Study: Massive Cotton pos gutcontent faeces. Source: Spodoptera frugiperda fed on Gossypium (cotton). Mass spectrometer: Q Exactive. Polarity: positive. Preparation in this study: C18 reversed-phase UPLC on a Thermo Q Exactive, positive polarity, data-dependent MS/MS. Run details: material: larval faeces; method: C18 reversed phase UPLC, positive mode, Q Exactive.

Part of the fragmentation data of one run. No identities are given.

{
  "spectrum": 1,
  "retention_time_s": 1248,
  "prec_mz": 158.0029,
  "mz": [70.9425,78.9977,95.9739,97.0081,106.9924,111.9687,125.0028,129.9790,139.9633,158.0028],
  "intensity": [81,129,119,174,738,521,999,93,63,57]
}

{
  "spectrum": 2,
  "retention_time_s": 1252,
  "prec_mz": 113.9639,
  "mz": [72.9378,73.0474,79.0548,90.9483,91.0579,93.0372,97.0656,108.9587,113.9639],
  "intensity": [810,850,31,262,999,13,13,17,119]
}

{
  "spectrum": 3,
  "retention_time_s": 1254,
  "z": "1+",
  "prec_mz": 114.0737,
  "mz": [69.0707,72.9378,73.0474,75.0267,79.0549,90.9482,91.0579,96.0811,108.9585],
  "intensity": [13,698,657,19,25,212,999,24,24]
}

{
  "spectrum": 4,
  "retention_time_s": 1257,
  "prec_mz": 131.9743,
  "mz": [62.9890,77.1094,80.9933,86.0607,90.9038,97.0081,99.0038,104.0091,122.0195],
  "intensity": [19,24,86,22,99,40,338,124,999]
}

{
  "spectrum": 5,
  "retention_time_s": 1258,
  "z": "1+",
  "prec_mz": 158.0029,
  "mz": [70.9425,78.9976,95.9738,97.0081,106.9923,111.9687,125.0027,129.9790,139.9633,158.0028],
  "intensity": [97,114,84,173,686,541,999,96,64,41]
}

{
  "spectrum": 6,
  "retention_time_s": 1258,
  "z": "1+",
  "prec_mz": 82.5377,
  "mz": [52.0322,55.0549,62.0245,71.0297,80.0350],
  "intensity": [37,53,281,999,42]
}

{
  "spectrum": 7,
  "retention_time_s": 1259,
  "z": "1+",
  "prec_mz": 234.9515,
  "mz": [57.0704,97.0412,126.1668,179.1064,194.2142,211.9273,216.9399,216.9504,221.1762,234.9515],
  "intensity": [41,33,36,61,35,103,77,105,44,999]
}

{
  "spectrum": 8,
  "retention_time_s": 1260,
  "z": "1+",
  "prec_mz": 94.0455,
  "mz": [62.0245,71.0298,80.0349],
  "intensity": [354,999,78]
}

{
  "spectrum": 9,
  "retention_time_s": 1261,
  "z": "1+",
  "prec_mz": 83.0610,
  "mz": [55.0550,57.0190,62.0245,63.0233,66.9522,71.0298,72.0285,83.0610],
  "intensity": [164,55,97,55,51,381,174,999]
}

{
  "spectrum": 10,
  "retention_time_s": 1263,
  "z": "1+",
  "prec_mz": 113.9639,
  "mz": [63.9943,69.0705,72.9378,73.0474,79.0550,90.9482,91.0579,96.0812,100.9436,113.9640],
  "intensity": [13,21,721,786,18,200,999,22,14,117]
}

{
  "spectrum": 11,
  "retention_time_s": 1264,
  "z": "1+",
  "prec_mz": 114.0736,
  "mz": [72.9378,73.0474,75.0267,79.0549,90.9482,91.0579,93.0374,96.0813,102.8692,108.9586],
  "intensity": [701,679,22,16,242,999,20,16,14,16]
}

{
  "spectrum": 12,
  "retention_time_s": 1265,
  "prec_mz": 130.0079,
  "mz": [68.9528,78.9976,88.9532,88.9909,97.0081,102.0133,102.0225,107.0014,120.0238,130.0083],
  "intensity": [63,317,123,36,999,65,63,32,296,42]
}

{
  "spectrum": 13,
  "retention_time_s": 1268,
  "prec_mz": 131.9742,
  "mz": [80.9931,88.0140,90.9039,97.0080,99.0037,104.0089,113.0424,113.9641,122.0195],
  "intensity": [88,23,119,53,369,115,24,29,999]
}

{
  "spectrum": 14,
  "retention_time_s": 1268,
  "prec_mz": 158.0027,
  "mz": [70.9424,78.9977,95.9738,97.0081,106.9924,111.9687,125.0027,129.9790,139.9630,158.0032],
  "intensity": [83,116,71,184,678,535,999,131,76,57]
}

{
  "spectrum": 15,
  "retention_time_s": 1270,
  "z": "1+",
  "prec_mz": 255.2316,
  "mz": [55.9350,169.9328,183.9123,195.9119,201.9226,203.9385,213.9226,231.9331,236.9372,255.2318],
  "intensity": [50,81,181,94,56,37,999,241,118,89]
}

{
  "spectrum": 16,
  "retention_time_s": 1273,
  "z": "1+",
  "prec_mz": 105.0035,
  "mz": [56.9654,68.9827,86.9933,101.9092,105.0037],
  "intensity": [57,459,697,57,999]
}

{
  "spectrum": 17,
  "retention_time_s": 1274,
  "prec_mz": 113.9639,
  "mz": [55.9351,61.0112,72.9378,73.0474,79.0547,90.9482,91.0579,96.0812,108.9589,113.9640],
  "intensity": [14,14,655,838,22,218,999,21,18,97]
}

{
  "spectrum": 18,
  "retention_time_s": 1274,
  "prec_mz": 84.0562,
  "mz": [56.0501,72.0285,81.9742,84.0562],
  "intensity": [59,45,30,999]
}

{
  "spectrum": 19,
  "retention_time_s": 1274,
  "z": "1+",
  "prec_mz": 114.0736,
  "mz": [72.9378,73.0475,90.1228,90.9482,91.0579,108.9584],
  "intensity": [715,719,15,226,999,24]
}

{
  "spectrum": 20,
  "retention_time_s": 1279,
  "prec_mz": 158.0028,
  "mz": [70.9424,78.9977,95.9740,97.0080,106.9923,111.9687,125.0027,129.9792,139.9633,158.0026],
  "intensity": [51,146,104,113,649,559,999,140,80,56]
}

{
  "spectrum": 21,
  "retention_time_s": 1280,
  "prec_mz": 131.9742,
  "mz": [80.8684,80.9933,88.0142,88.0878,90.9039,97.0081,99.0038,100.1230,104.0090,122.0195],
  "intensity": [23,95,43,23,108,58,420,25,112,999]
}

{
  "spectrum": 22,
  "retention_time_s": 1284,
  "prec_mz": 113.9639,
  "mz": [61.0111,69.0706,72.9378,73.0474,75.0266,89.0284,90.9482,91.0579,108.9585,113.9639],
  "intensity": [21,13,736,799,21,12,233,999,13,92]
}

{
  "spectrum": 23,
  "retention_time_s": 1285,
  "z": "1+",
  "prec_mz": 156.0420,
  "mz": [68.9825,74.0970,86.9932,100.0247,110.0090,110.1050,113.9640,128.0195,140.9510,156.0422],
  "intensity": [94,89,82,135,133,80,128,459,72,999]
}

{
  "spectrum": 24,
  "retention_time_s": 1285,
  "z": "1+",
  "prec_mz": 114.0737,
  "mz": [61.0111,72.9378,73.0475,79.0548,90.9482,91.0579,93.0372,108.9587,108.9797,110.0042],
  "intensity": [11,671,735,14,219,999,12,19,12,11]
}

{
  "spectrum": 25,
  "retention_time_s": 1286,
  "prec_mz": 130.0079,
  "mz": [70.9805,78.9976,84.0118,88.9531,88.9909,97.0081,102.0133,102.0222,120.0238,130.0081],
  "intensity": [42,408,45,89,50,999,60,42,360,68]
}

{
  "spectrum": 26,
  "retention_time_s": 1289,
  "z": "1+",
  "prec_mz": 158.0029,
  "mz": [70.9425,78.9976,95.9741,97.0080,106.9924,111.9687,125.0028,129.9791,139.9632,158.0027],
  "intensity": [85,108,71,181,646,560,999,119,63,42]
}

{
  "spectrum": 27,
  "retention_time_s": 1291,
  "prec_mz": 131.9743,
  "mz": [58.0291,77.9836,78.9977,80.9933,90.9037,99.0038,104.0090,116.0174,122.0195,130.1336],
  "intensity": [21,21,25,50,79,428,117,22,999,23]
}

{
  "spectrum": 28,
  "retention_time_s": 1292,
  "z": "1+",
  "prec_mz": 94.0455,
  "mz": [62.0245,65.1393,71.0298],
  "intensity": [364,44,999]
}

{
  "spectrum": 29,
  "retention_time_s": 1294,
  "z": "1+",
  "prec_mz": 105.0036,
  "mz": [51.9115,68.9527,68.9828,86.9933,105.0036],
  "intensity": [47,72,485,982,999]
}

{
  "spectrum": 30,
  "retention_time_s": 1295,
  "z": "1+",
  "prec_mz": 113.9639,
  "mz": [60.0455,72.9378,73.0475,79.0547,90.9482,91.0579,93.0371,108.9583,113.9639],
  "intensity": [13,691,763,17,207,999,19,31,110]
}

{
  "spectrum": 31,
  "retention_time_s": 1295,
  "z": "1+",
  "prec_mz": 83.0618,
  "mz": [55.9970,56.0502,67.9154,72.0284],
  "intensity": [511,999,542,725]
}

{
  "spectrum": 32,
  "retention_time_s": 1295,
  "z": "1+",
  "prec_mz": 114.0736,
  "mz": [72.9378,73.0474,75.0266,79.0545,90.9482,91.0579,93.0371,97.0653,108.8676,108.9584],
  "intensity": [648,782,33,19,219,999,16,18,15,19]
}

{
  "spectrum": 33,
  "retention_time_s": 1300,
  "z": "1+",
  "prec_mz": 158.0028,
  "mz": [70.9424,78.9976,88.9530,95.9739,97.0081,106.9923,111.9687,125.0027,129.9791,139.9634],
  "intensity": [71,107,39,74,176,650,554,999,153,57]
}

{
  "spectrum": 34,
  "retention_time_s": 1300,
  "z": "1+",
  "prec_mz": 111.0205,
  "mz": [56.9654,69.0456,71.9454,78.9996,79.0186,88.0048,97.0102,97.9069,105.0035,106.0043],
  "intensity": [52,76,50,117,57,999,169,53,51,62]
}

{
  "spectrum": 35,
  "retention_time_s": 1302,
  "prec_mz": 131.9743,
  "mz": [80.9933,90.9038,97.0080,99.0037,104.0091,113.9643,122.0195,126.9980],
  "intensity": [106,91,65,313,65,35,999,26]
}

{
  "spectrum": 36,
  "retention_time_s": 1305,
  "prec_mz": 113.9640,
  "mz": [61.0111,72.9378,73.0475,75.0267,79.0215,79.0549,90.9483,91.0579,93.0371,113.9640],
  "intensity": [16,672,810,23,16,21,199,999,25,116]
}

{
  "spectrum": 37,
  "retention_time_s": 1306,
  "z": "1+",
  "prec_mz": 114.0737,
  "mz": [61.0112,72.9378,73.0475,75.0267,79.0546,90.9482,91.0579,108.9585],
  "intensity": [14,676,696,29,21,220,999,17]
}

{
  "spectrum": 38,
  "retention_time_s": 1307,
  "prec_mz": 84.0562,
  "mz": [50.9219,56.0501,84.0562],
  "intensity": [41,78,999]
}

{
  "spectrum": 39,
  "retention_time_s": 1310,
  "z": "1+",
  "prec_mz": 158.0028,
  "mz": [70.9423,78.9976,95.9740,97.0081,106.9924,111.9687,125.0028,129.9791,139.9632,158.0028],
  "intensity": [77,114,98,175,762,622,999,127,85,44]
}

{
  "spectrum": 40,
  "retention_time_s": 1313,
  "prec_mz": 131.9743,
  "mz": [60.9871,72.9377,80.9933,88.0141,90.9038,97.0082,99.0037,104.0092,122.0196,131.9748],
  "intensity": [21,21,87,37,130,55,418,71,999,29]
}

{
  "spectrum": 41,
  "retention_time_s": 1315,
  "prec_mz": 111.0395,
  "mz": [63.9485,78.9995,79.0183,83.0611,88.0048,94.9057,97.0099,106.0046],
  "intensity": [42,107,75,46,999,40,132,80]
}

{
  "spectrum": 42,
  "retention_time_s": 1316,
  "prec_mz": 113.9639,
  "mz": [72.9378,73.0475,75.0268,79.0549,81.0009,90.9483,91.0579,94.0606,96.0816,113.9640],
  "intensity": [645,762,23,26,12,223,999,13,17,96]
}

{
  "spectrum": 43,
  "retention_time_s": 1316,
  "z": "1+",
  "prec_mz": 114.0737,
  "mz": [61.0111,69.0706,72.9378,73.0475,75.0268,90.9483,91.0579,96.0809],
  "intensity": [19,16,693,740,21,214,999,14]
}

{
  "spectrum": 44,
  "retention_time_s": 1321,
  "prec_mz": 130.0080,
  "mz": [68.9527,78.9976,88.9530,97.0081,102.0135,102.0221,107.0011,120.0239,125.0028,130.0081],
  "intensity": [46,349,77,999,64,54,40,329,40,92]
}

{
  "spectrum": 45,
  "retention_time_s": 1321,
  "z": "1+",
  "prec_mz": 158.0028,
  "mz": [70.9424,78.9977,95.9739,97.0080,106.9924,111.9688,125.0028,129.9791,139.9630,158.0033],
  "intensity": [93,117,80,202,671,578,999,161,90,43]
}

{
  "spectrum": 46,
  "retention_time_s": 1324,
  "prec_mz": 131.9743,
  "mz": [52.9274,72.1036,80.9931,90.9036,97.0079,99.0037,104.0090,122.0195],
  "intensity": [34,29,90,109,35,398,115,999]
}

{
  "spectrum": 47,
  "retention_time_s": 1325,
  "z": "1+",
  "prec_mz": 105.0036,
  "mz": [68.9829,86.9421,86.9933,90.9322,105.0037],
  "intensity": [412,54,782,55,999]
}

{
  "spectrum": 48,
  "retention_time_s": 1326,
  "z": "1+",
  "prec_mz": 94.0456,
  "mz": [50.9694,62.0245,71.0298],
  "intensity": [31,229,999]
}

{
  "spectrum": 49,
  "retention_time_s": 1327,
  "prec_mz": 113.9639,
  "mz": [61.0109,72.9378,73.0474,75.0266,79.0547,90.9482,91.0579,96.0812,108.9584,113.9641],
  "intensity": [21,716,791,32,18,205,999,17,26,110]
}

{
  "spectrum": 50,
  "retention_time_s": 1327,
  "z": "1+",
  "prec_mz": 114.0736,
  "mz": [61.0112,72.9378,73.0475,74.9176,75.0266,79.0217,86.8903,88.8804,90.9482,91.0579],
  "intensity": [18,731,788,14,26,15,14,13,227,999]
}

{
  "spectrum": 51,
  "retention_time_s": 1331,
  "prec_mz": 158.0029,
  "mz": [70.9425,78.9976,95.9740,97.0081,106.9924,111.9688,125.0028,129.9791,139.9634,158.0032],
  "intensity": [84,111,102,197,706,602,999,131,64,56]
}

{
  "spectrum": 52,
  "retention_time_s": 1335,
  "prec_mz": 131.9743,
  "mz": [72.9379,73.9166,76.0491,80.9933,90.9036,98.8868,99.0037,104.0089,108.9882,122.0195],
  "intensity": [42,26,27,122,97,28,345,109,29,999]
}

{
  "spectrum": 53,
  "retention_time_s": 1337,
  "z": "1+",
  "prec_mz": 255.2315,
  "mz": [55.9351,169.9327,183.9120,185.9277,195.9123,203.9383,213.9227,231.9333,236.9371,255.2318],
  "intensity": [89,72,170,59,64,39,999,245,109,69]
}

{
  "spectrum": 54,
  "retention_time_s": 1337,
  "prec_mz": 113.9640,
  "mz": [61.0112,69.0706,72.9378,73.0474,79.0548,90.9482,91.0579,93.0370,108.9586,113.9639],
  "intensity": [17,19,669,788,21,192,999,17,18,93]
}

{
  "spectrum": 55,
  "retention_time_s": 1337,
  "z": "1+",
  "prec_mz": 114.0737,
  "mz": [63.8990,72.9378,73.0475,75.0268,90.9482,91.0579,93.0372,107.0519,108.9588],
  "intensity": [15,754,790,22,238,999,22,15,28]
}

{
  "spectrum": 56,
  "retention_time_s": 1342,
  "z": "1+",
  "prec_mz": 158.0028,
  "mz": [70.9425,78.9977,95.9739,97.0082,106.9924,111.9688,125.0028,129.9791,139.9634,158.0029],
  "intensity": [77,119,91,188,755,556,999,129,85,48]
}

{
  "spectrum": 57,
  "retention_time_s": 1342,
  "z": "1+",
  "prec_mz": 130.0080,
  "mz": [60.9870,68.9526,78.9977,88.9531,97.0081,102.0133,102.0224,120.0238,125.0027,130.0083],
  "intensity": [43,66,402,63,999,44,60,363,58,65]
}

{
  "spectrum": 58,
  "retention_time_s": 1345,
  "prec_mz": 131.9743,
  "mz": [80.9933,90.9038,97.0079,99.0038,104.0091,122.0195],
  "intensity": [56,143,43,338,116,999]
}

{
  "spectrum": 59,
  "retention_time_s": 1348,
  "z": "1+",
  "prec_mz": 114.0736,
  "mz": [55.9307,62.9903,68.0285,72.9378,73.0475,90.9482,91.0579,92.8844],
  "intensity": [18,16,16,739,817,206,999,20]
}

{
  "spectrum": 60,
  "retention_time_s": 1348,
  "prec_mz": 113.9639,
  "mz": [72.9378,73.0474,90.9482,91.0579,93.0368,108.9585,113.9640],
  "intensity": [688,822,195,999,13,24,106]
}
